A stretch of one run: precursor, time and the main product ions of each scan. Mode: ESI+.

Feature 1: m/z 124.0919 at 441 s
strong (>30%): 83.0604 107.0589 113.9643 119.0457

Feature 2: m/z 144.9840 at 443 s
strong (>30%): 121.9668
medium (5-30%): 131.9634 144.9830

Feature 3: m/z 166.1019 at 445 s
strong (>30%): 124.0878
medium (5-30%): 107.0594 120.0788 125.0697 148.0887 150.0728
weak (<5%): 84.0390 109.0723 123.0536 124.0545 149.0728

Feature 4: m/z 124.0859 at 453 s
strong (>30%): 124.0869
weak (<5%): 83.0612 84.0337 84.0554 95.0815 107.0625 115.9642

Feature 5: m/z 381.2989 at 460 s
strong (>30%): 381.2986
medium (5-30%): 83.9015 86.0970 108.0501 109.0999 123.1175 209.0726 307.1441 338.1056 338.3183 339.1670 341.1683 349.2705 369.0054 377.9971 379.1642 379.2276 379.2642

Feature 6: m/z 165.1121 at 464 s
strong (>30%): 124.0871
medium (5-30%): 107.0615 148.0858
weak (<5%): 120.0765 124.0498 125.0758 147.0641 163.0989

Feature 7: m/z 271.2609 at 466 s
strong (>30%): 83.0569 165.0597 187.1010 195.0270 215.0930 215.2023 230.1344 231.1245 253.1975
medium (5-30%): 124.0885 145.1320 185.1575 195.1347 213.1095 225.1078 242.1478 244.0981

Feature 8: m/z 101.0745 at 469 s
strong (>30%): 83.0836 98.0101

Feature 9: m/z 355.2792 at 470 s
strong (>30%): 331.3008 355.2820
medium (5-30%): 75.0257 76.0262 86.1047 117.0728 175.1242 184.8881 210.1501 214.9256 231.1339 296.1187 301.2488 310.3174 313.2993 340.0182 349.8494 353.1650

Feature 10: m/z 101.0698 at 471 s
strong (>30%): 101.0713
medium (5-30%): 89.0049 98.0090

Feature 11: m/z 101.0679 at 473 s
strong (>30%): 101.0709
medium (5-30%): 83.0856
weak (<5%): 98.0386

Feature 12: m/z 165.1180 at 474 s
strong (>30%): 124.0860
medium (5-30%): 83.0608 84.0456 85.0419 95.0511 108.0624 108.0829 125.0837 148.0846
weak (<5%): 107.0640 148.0642 150.0648

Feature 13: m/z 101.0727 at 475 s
strong (>30%): 101.0704
weak (<5%): 98.0085

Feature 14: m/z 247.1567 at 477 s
strong (>30%): 124.0866
medium (5-30%): 148.0848 161.0681 163.1039 165.1180 184.8901 188.9950 218.1324 222.9849 227.1917 228.1165 230.1349 236.8957
weak (<5%): 124.0424 204.0903 231.9902

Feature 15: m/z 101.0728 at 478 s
strong (>30%): 101.0702
medium (5-30%): 98.0072

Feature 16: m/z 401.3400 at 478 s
strong (>30%): 399.3084 401.3383
medium (5-30%): 95.0845 101.0944 115.9643 120.9905 135.1165 159.1097 183.1197 201.1639 323.1940 365.3150 367.9940 377.9960 388.0134
weak (<5%): 82.9457 201.1296 271.0806

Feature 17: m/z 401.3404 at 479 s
strong (>30%): 399.3097 401.3388
medium (5-30%): 88.0230 110.1019 121.0997 125.0730 133.1048 151.1422 200.8180 216.1452 226.1855 283.2579 337.1049 341.8111 348.8270 381.2947 393.9823 399.2341

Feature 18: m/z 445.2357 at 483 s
strong (>30%): 445.2393
medium (5-30%): 101.0679 140.0696 169.0712 221.2294 235.1437 256.0351 289.1875 300.0620 315.0923 327.1362 333.1125 357.3748 378.2176 384.9765 443.2263 443.2873 443.3259

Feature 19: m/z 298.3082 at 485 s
strong (>30%): 85.0288 100.0765 124.0790 134.0727 154.0587 164.9073 165.0975 184.8810 185.8932 199.0183 209.1535 225.1277 231.0944 256.2656 279.1325 279.2112 280.1630 283.1789

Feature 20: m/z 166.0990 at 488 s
strong (>30%): 124.0861 166.0982
medium (5-30%): 125.0818 148.0858
weak (<5%): 81.0484 97.0781 107.0623 123.0788 123.0941 126.0590 139.0882 149.0654 149.0867 150.0992 151.0135 152.0082

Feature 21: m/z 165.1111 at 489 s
strong (>30%): 124.0871 125.0683 125.0878 165.1137
medium (5-30%): 106.0316 107.0601 123.0904 125.0498 126.0164 137.0672 141.0801 148.0872

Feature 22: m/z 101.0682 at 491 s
strong (>30%): 101.0699
medium (5-30%): 83.0827 98.0046

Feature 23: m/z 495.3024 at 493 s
strong (>30%): 495.3022
medium (5-30%): 90.9760 159.1206 184.0719 381.9981 401.0996 478.2638 493.2293 493.5415
weak (<5%): 123.1160 249.1484 267.1169 278.1426 365.1695 368.9525 419.2663 421.2057 437.1365

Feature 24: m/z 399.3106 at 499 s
strong (>30%): 399.3103
medium (5-30%): 117.9598 127.0541 127.0821 156.1320 185.8356 190.9077 283.2689 329.2458 337.7432 351.9695 397.2932 397.3383
weak (<5%): 135.0012 225.0746 272.1537 358.6974 397.4596

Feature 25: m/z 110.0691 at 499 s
strong (>30%): 110.0716
medium (5-30%): 87.0002 88.0049 96.0094 97.0083 98.0077 106.0150 108.0674
weak (<5%): 107.9505

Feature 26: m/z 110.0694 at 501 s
strong (>30%): 110.0714
medium (5-30%): 82.9365 87.0060 93.0459 96.0107 96.9848 97.0110 100.9287 106.0160 108.0794

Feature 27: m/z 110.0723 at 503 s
strong (>30%): 110.0708
medium (5-30%): 88.0090 97.0095 106.0167

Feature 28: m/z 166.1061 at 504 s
strong (>30%): 124.0878
medium (5-30%): 107.0571 125.0787
weak (<5%): 84.0424 84.0825 149.0726 150.0787 151.9336

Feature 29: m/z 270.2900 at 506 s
strong (>30%): 135.0087 148.0834 160.0853 184.8581 200.9733 211.0413 214.0918 230.1194 230.1437 231.1286 254.2485
medium (5-30%): 111.0808 199.0379 211.0813 229.1323 232.0190 253.1472

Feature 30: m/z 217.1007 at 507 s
strong (>30%): 217.1045
medium (5-30%): 80.9503 82.8996 123.0940 172.1028 173.0575 175.1211 176.0900 215.1163

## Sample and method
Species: Homo sapiens
Mass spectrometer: impact
Time: day 18
Material: feces
Clinical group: healthy
Method: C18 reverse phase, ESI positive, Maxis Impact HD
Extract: ethanol-water (9:1)
Study: Malawi Legume Study
Accession: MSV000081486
